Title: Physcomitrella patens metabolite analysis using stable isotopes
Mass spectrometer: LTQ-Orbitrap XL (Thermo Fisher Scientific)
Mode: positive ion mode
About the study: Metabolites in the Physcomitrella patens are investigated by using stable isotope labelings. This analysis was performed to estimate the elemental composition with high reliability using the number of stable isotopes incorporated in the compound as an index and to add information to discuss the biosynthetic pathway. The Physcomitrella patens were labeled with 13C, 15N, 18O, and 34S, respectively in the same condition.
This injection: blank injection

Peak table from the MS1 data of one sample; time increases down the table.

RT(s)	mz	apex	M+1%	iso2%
330	197.213	5.1e3	-	-
330	224.063	4.6e3	-	-
331	155.993	4.6e4	-	-
331	279.988	3.2e4	-	-
331	110.522	2.1e4	-	-
331	159.025	1.6e4	-	-
331	280.995	9.9e3	-	-
331	420.939	6.9e3	-	-
331	199.980	5.7e3	-	-
331	182.977	5.6e3	-	-
333	150.020	1.0e4	-	-
333	578.549	9.5e3	-	-
333	230.097	6.8e3	-	-
333	158.949	6.5e3	-	-
333	171.031	6.0e3	-	-
333	282.221	5.0e3	-	-
335	225.996	8.9e3	-	-
335	179.970	8.6e3	-	-
335	189.469	8.2e3	-	-
335	289.958	5.2e3	-	-
335	455.874	4.8e3	-	-
335	236.951	4.8e3	-	-
337	472.468	4.9e3	-	-
338	153.490	9.9e3	-	-
338	199.976	5.8e3	-	-
340	198.475	1.3e4	-	-
340	578.728	1.0e4	-	-
340	578.686	8.1e3	-	-
340	192.061	7.0e3	-	-
340	142.959	5.6e3	-	-
340	297.242	4.9e3	-	-
342	156.976	1.6e4	-	-
342	578.505	1.5e4	-	-
342	197.866	1.3e4	-	-
342	214.040	1.2e4	-	-
342	202.011	1.1e4	-	-
342	142.961	9.1e3	-	-
342	160.007	8.3e3	-	-
342	157.996	7.3e3	-	-
344	351.839	6.8e3	-	-
